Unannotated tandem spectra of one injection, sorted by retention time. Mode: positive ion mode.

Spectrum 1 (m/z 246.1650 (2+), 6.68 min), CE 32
mz,intensity
183.9121,999
217.9540,491
199.9443,370
213.9588,328
231.9702,284
201.9209,217
203.9378,139
185.9280,138
85.0281,114
237.1619,96
168.9254,95
70.0654,64
302.8044,63
165.9006,59
167.9161,45
157.0881,43
187.0947,42
448.0193,37
120.0806,37
56.8093,36
207.5943,36
82.3813,35
126.3642,34
362.9555,33
53.8791,31

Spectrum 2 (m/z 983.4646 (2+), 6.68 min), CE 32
mz,intensity
983.4536,999
1051.5126,72
319.1391,52
235.1190,34
817.3981,33
224.1042,32
871.4016,30
974.4493,28
185.0938,26
311.1348,26
974.9478,25
892.9278,25
544.2405,23
329.1445,23
157.0971,22
1052.5072,21
301.1389,20
526.2398,20
954.4492,19
870.4359,19
553.2625,17
448.2171,17
504.2211,16
305.1359,15
632.3159,14
167.0826,14
433.2078,14
915.4136,13
156.0766,13
242.1135,12
249.1006,12
636.3234,12
207.1237,12
1198.5696,11
195.0883,11
871.8947,11

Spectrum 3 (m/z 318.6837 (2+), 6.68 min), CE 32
mz,intensity
110.0715,999
300.6919,938
309.6958,573
284.1715,402
301.1904,396
156.0778,368
84.0808,334
218.8678,284
147.1152,261
291.6852,258
202.8751,231
199.1341,216
220.8845,198
266.1614,182
322.9575,174
105.0701,165
85.0284,145
119.0866,145
129.1031,142
310.1934,142
81.0699,131
302.7607,126
302.8321,121
275.2006,118
292.1708,117
95.0856,110
55.0548,108
136.0858,106
296.1967,103
299.1982,102
84.0447,98
304.9383,97
249.1129,97
212.2075,95
66.7578,91
128.0715,91

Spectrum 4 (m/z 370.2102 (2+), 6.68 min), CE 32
mz,intensity
84.0438,999
302.7928,588
147.1168,498
690.7773,488
64.4947,434
56.7758,433
60.6055,395

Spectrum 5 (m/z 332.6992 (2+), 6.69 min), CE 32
mz,intensity
72.0810,999
110.0720,453
309.6994,358
547.3114,238
213.0976,209
444.2833,183
310.2015,179
300.6919,175
314.6898,150
426.2725,125
305.6829,117
529.3013,117
261.1307,114
336.9236,112
315.1927,108
218.8686,96
237.1348,82
388.2838,80
55.0548,76
323.6953,74
85.0281,69
110.3449,65

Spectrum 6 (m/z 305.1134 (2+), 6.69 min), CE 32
mz,intensity
218.8680,999
130.0505,695
220.8855,602
81.0702,498
84.0447,415
202.8750,405
99.0809,374
60.0452,242
258.0452,241
291.0262,224
162.0927,217
259.1447,199
84.0814,191
417.3111,175
201.8692,171
170.9968,143

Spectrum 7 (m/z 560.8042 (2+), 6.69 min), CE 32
mz,intensity
110.0713,999
120.0810,690
129.1025,553
84.0443,545
86.0962,392
84.0807,388
136.0760,307
101.0706,259
554.2756,255
130.0499,226
516.2986,204
147.0766,200
554.6134,188
83.0607,141
156.0769,110
173.1286,103
319.1319,102
521.6094,96
337.1524,94
230.1324,91
187.1082,91
231.1081,90
102.0553,86
553.9462,82
568.2775,81
477.2438,75
215.1416,74
129.0680,72
522.2659,71
121.0842,69
447.2271,66
548.6085,62
257.8396,62
390.0428,58
82.4416,56

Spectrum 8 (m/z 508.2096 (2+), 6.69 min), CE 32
mz,intensity
110.0715,999
201.1237,466
86.0961,389
136.0766,330
129.1026,313
156.0773,253
462.2889,249
84.0812,249
84.0446,246
102.0551,227
486.7320,198
72.0811,189
332.1921,185
120.0821,124
464.3315,112
226.1164,109
74.0597,102
764.0114,100
88.0399,97
120.0654,97
140.0706,91
259.0893,91
261.1613,85

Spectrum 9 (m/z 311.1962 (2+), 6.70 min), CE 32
mz,intensity
311.1980,999
288.1934,782
265.1910,369
256.1853,340
288.6965,262
279.1882,254
110.0713,167
256.6853,138
279.6883,135
247.1800,123
265.6928,101
302.1892,100
302.6928,47
296.9138,36
219.1505,35
213.1492,29
402.2989,25
247.6771,25
238.1743,22
466.3201,21
266.2009,19
156.0785,19
208.8841,17
75.3880,17

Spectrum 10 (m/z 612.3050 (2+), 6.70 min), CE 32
mz,intensity
86.0965,999
201.1237,828
110.0714,669
735.0441,452
734.7100,400
101.0711,323
132.1022,260
735.3746,210
129.1022,189
692.0248,177
692.3589,173
698.0333,155
697.6985,150
229.1180,117
245.1862,114
251.1511,93
612.3124,93
659.0131,88
658.6839,87
266.1606,87
159.0765,85
692.6905,83
698.3648,81
725.7137,77
725.3793,74
141.1023,72
202.1272,67
183.1135,66
686.0442,64
686.3535,63
156.1024,60
223.1555,59
212.1399,59
772.7358,56
729.0379,54
129.0676,51

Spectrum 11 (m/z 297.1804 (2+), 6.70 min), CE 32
mz,intensity
299.0617,999
281.0511,200
283.0305,192
300.0623,66
265.0200,53
266.9992,29
73.0470,28
285.0470,22
226.6509,21

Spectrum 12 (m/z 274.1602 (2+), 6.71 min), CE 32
mz,intensity
213.0984,999
110.0717,905
156.0770,863
121.0291,755
259.9026,723
167.0351,585
197.0432,502
265.1570,452
260.9022,381
265.6583,355
256.6442,302
183.9166,302
256.1485,298
479.5231,282
54.2332,263

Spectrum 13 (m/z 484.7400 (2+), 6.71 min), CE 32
mz,intensity
133.0609,999
84.0444,692
110.0719,441
136.0752,327
545.2947,327
195.0888,263
87.0555,247
527.2888,243
499.2892,208
836.4180,207
439.3123,195
315.1939,175
476.2248,173
227.0653,164
708.3593,143
86.0963,134
70.0650,131
458.7028,128
690.3517,127
72.0808,124
84.0807,123
725.3770,122
333.2040,121
458.2173,118
178.0627,116
244.0914,108
129.1024,107
88.0390,107
528.2748,106
837.4056,106
460.2775,106
107.0489,103
475.7457,100
181.0605,95
297.1826,91
707.3734,89

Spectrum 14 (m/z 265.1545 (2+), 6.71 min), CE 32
mz,intensity
110.0717,999
213.0983,868
202.9865,815
220.9962,772
156.0774,720
251.0095,691
233.0025,580
170.9966,571
81.0700,362
205.0128,335
95.0857,330
237.9115,315
190.9871,295
84.9599,289
208.8854,286
125.4928,230

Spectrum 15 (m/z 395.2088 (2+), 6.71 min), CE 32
mz,intensity
72.0809,999
110.0719,597
84.0445,511
86.0964,490
629.6411,450
463.6763,402
88.0513,363
80.0368,358
175.6919,343

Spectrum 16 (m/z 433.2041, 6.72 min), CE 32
mz,intensity
433.2040,999
110.0713,28
84.0444,15
70.0651,15
115.0380,14
358.6561,13

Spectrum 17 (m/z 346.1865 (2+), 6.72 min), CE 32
mz,intensity
110.0724,999
280.1768,860
315.1933,641
302.7816,583
130.0660,478
84.0443,461
126.1850,378
58.5612,349
228.5105,348
60.8737,335

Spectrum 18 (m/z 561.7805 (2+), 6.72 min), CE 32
mz,intensity
561.7806,999
212.1398,666
110.0715,455
240.1335,388
156.0768,376
883.4305,334
669.3316,280
113.0712,210
784.3574,192
86.0964,176
532.2642,171
531.7460,136
84.0444,108
884.4171,101
114.0554,94
129.1019,92
540.2498,86
239.1520,86
553.2713,84
195.1145,84
141.0663,83
670.3326,74
84.0806,73
241.1319,72
785.3588,70
187.1083,67
136.0758,63
120.0811,63
213.1264,62
152.0711,62
496.7443,59
267.1093,57
249.0981,53
112.0868,52
98.0966,51
746.3607,50

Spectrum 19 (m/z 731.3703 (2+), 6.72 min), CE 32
mz,intensity
731.3695,999
120.0809,505
709.8677,300
129.1024,282
110.0716,188
566.2436,187
710.3640,163
896.4877,142
253.1182,140
670.3392,123
722.8676,104
167.0816,97
296.1245,97
314.1344,92
853.4819,86
185.0918,79
879.4688,71
679.3412,70
740.3979,70
240.1357,67
605.3142,64
723.3603,64
136.0762,58
657.3432,56
569.3055,54
664.8502,52
461.2046,50
596.8019,50
157.0981,46
670.8446,44
231.1126,43
678.8510,42
722.3874,42
102.0545,39
835.4855,39
101.0710,39

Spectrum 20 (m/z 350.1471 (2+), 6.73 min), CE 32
mz,intensity
328.1339,999
292.6147,349
328.6357,263
72.0809,135
84.0445,70
293.1180,59
235.1047,58
314.6301,57
584.2218,52
74.0600,52
332.2223,43
291.1121,40
86.0959,38
469.1808,36
170.0404,35
269.6117,35
299.6245,35
655.3171,30
180.6005,30
75.6838,30

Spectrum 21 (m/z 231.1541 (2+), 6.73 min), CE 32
mz,intensity
217.0363,999
222.1486,676
200.1520,597
199.0226,451
84.0807,419
84.9597,366
203.0205,348
183.9133,324
198.9841,294
171.0132,271
188.9258,251
144.1107,239
185.0075,238
170.9140,211
173.1122,197
166.1044,195
217.9539,182
200.6590,174
199.9467,169
222.6497,161
216.9237,149
174.9008,137
185.0623,132
55.0550,132
151.1167,129
72.9690,117

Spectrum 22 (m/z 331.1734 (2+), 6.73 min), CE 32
mz,intensity
72.0809,999
231.0979,555
360.1420,423
90.0552,400
203.1030,400
110.0721,254
86.0965,195
213.0951,146
473.2312,127
98.9841,120
312.1745,106
571.0468,101
69.2218,86

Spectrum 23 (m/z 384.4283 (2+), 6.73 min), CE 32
mz,intensity
368.4152,999
368.9159,384
208.8840,361
220.8849,359
218.8690,350
308.9365,303
202.8734,292
294.9600,276
322.9542,252
304.9419,237
114.0666,215
276.9467,214
467.9141,193
84.0451,187
203.8810,183
367.9289,175
110.0721,174
217.8603,164
758.2197,142
213.8867,142
191.8785,141
81.0700,139
138.1122,122
77.6100,119
64.3846,115

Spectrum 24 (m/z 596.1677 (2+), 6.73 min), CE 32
mz,intensity
136.0757,999
596.1616,979
86.0965,584
110.0715,544
84.0445,511
147.0766,330
102.0549,298
129.1021,239
1169.3589,227
101.0711,224
84.0810,207
235.1470,172
129.0670,155
320.1252,150
1170.3494,148
130.0499,147
231.0971,140
185.1660,138
203.1019,127
776.0529,110
215.1376,105
338.1327,105
752.8640,99
223.1077,96
437.2023,92
195.0840,91
140.0699,88
120.0804,87
226.1180,86
175.0710,85
310.1375,85
776.3760,81
635.3256,81
748.3602,76
775.7122,75
549.7503,75

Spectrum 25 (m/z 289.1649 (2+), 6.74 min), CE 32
mz,intensity
242.9279,999
84.0812,940
271.1572,593
456.3655,592
100.4873,552
91.0779,501
89.1457,491

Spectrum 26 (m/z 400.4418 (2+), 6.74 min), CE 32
mz,intensity
110.0713,999
218.8670,633
202.8714,475
322.9523,428
211.4959,396
467.9055,324
368.4169,308
132.0853,296
117.3203,284
171.2721,282
149.0993,281
100.9449,267

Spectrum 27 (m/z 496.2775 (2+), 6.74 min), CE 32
mz,intensity
201.1235,999
110.0715,856
86.0964,659
585.6725,517
84.0809,290
156.0771,282
586.0019,267
129.1025,238
547.6473,188
70.0653,184
84.0441,181
88.0394,151
486.2785,134
728.9215,134
183.1135,121
660.3813,120
523.9752,120
141.1031,118
158.0930,116
87.0551,107
481.8848,107
229.1185,107
136.0760,104
419.8470,102
580.0004,102
626.6901,90
492.2708,88
186.0878,87
580.3265,85
584.9812,84
586.3286,82
540.3222,82
156.1023,81
491.2623,73
539.9815,73
491.5095,70

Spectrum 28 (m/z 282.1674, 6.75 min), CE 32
mz,intensity
253.8802,999
223.0950,633
267.9935,380
197.8918,374

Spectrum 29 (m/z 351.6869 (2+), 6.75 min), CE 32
mz,intensity
133.0609,999
72.0809,717
86.0964,406
259.0916,360
372.1737,232
87.0548,217
354.1655,192
231.0996,130
241.0789,118
218.8690,109
84.0443,97
88.0388,93
213.0867,81
232.1297,78
326.1754,67
336.9315,67
425.2359,64
102.0545,60
471.2422,58
195.0814,57
60.7389,53
322.9024,53
202.8719,50
110.0717,45

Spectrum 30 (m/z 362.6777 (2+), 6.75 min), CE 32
mz,intensity
120.0809,999
249.1235,969
86.0965,290
130.0500,226
243.1336,203
250.1276,120
72.0808,68
121.0846,64
84.0445,63
254.1127,52
133.0606,48
353.1832,43
287.1523,39
155.0432,39
354.1694,33
259.1570,28
102.0543,24
466.2665,20

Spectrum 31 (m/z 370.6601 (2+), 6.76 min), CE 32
mz,intensity
362.1532,999
353.1415,959
317.6436,951
361.6524,775
317.1508,661
370.6591,640
326.1564,546
84.0441,546
311.1437,500
353.6416,450
253.1181,338
362.6475,333
102.0538,245
173.2805,224
117.4753,195

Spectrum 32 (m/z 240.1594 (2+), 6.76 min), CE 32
mz,intensity
222.1505,999
200.1543,989
181.9180,743
226.0473,712
81.0703,442
242.0363,437
229.0002,404
225.9436,362
227.0244,340
401.7691,277
199.9246,273
84.0810,270
231.1561,266
222.6504,265
189.3324,250
313.0292,238
183.8162,227
200.6573,226
83.5033,219
65.8213,212

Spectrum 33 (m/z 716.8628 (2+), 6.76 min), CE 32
mz,intensity
136.0758,999
293.1133,449
243.1074,438
611.3610,427
498.2797,377
101.0711,332
182.0813,322
626.3237,307
132.0773,249
994.5395,247
1122.6149,244
110.0716,233
923.5097,205
226.0799,180
626.8260,174
247.1079,157
342.1811,157
561.8057,155
200.1035,149
102.0549,148
822.3597,142
137.0791,142
583.3693,139
966.5251,135
311.1240,134
129.1023,133
147.0766,131
1123.5909,124
967.4642,117
995.5522,114
612.3668,113
421.1714,112
165.0540,110
786.1423,110
129.0666,108
258.1076,105

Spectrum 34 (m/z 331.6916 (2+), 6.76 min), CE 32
mz,intensity
72.0808,999
110.0713,422
213.0972,299
308.6877,275
312.1645,261
545.2987,242
315.1942,239
237.1345,225
442.2698,163
424.2623,142
313.6833,135
166.0607,118
322.6870,117
527.2880,112
297.1859,107
333.2074,107
55.0547,97
309.1899,86
220.1095,78
209.1403,71
314.1860,65
316.1974,59
299.6823,51
546.3041,45
313.1767,44
323.1914,43
277.1281,38
304.6772,37
443.2786,36
73.0843,35
498.2632,35
81.0695,35
331.6867,35
69.0705,33
257.1736,32
95.0859,30

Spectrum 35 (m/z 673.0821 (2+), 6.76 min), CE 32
mz,intensity
110.0713,999
792.7018,589
793.0369,515
792.3597,418
129.1021,310
201.1237,219
136.0764,213
130.0500,190
101.0711,182
147.0763,179
183.1131,148
793.3754,141
102.0548,123
669.0897,102
830.0610,102
594.7767,94
187.1432,92
787.0266,91
296.1989,89
631.3267,89
120.0810,88
157.0976,88
585.2811,88
159.0906,86
156.0777,86
830.3763,81
830.7105,78
231.0963,77
195.0850,75
185.1657,71
128.1073,69
249.1079,65
129.0670,64
639.0164,58
449.7328,54
112.0878,53

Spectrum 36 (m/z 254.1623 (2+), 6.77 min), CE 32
mz,intensity
236.1519,999
245.1572,479
114.1035,425
81.0696,383
214.1574,328
223.1636,264
236.6558,217
167.1195,192
158.1146,189
99.0815,181
288.1999,153
180.1102,149
245.6582,123
347.2411,119
214.6602,102
145.0867,98
227.1496,95
187.1149,84
236.2022,71
302.8257,70
70.0657,67
100.0759,63
242.2441,62
58.9336,58
52.9579,53
165.1227,53
61.8599,52
77.2440,50

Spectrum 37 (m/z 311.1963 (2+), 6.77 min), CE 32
mz,intensity
296.9174,999
70.0654,710
208.8823,648
417.1984,622
176.9845,543
236.8784,403
206.8660,391
284.8727,378
199.0661,364
146.9729,354
223.0909,348
71.9438,298
55.5939,269

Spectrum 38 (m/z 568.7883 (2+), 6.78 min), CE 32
mz,intensity
568.7859,999
212.1400,581
240.1342,418
110.0715,416
897.4410,403
156.0770,320
798.3825,237
113.0712,171
86.0964,131
84.0446,124
669.3416,119
898.4535,110
201.1241,102
760.3966,102
114.0545,92
141.0660,86
538.7557,83
560.2795,82
129.1023,81
84.0807,80
120.0806,73
213.1289,72
799.3743,72
547.2654,71
195.1124,66
494.2166,64
98.0966,62
152.0707,59
532.2711,59
241.1289,58
136.0759,56
102.0550,56
251.1371,56
661.3123,55
112.0868,54
229.1191,48

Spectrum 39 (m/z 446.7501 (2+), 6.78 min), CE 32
mz,intensity
70.0652,999
292.1659,966
330.2164,884
243.6392,794
389.2171,571
213.1231,456
110.0718,235
195.1134,211
340.6950,205
181.1164,204
292.6685,152
86.0964,133
244.1429,132
331.2256,126
486.2555,116
126.0554,107
132.5888,94
583.3276,90
129.1044,84
84.0450,83
131.0480,79
98.0598,71
201.1281,71
160.1749,69
136.0747,68

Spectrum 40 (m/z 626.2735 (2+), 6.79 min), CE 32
mz,intensity
110.0715,999
201.1238,545
752.7258,400
101.0711,302
752.3895,271
753.0558,252
132.1021,217
710.0364,195
129.1021,183
753.3890,163
715.7142,162
709.7057,146
715.3836,138
209.1404,135
229.1205,124
716.0469,118
710.3599,114
166.0981,106
245.1869,86
343.1633,86
129.0668,84
473.7071,81
703.7005,79
704.0304,78
202.1280,76
790.4201,75
710.6962,74
136.0762,71
237.1347,69
743.3924,69
532.5298,68
87.0998,67
414.1979,66
532.7843,65
667.0150,64
251.1500,61

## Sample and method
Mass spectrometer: Thermo Q Exactive HF-X Orbitrap
This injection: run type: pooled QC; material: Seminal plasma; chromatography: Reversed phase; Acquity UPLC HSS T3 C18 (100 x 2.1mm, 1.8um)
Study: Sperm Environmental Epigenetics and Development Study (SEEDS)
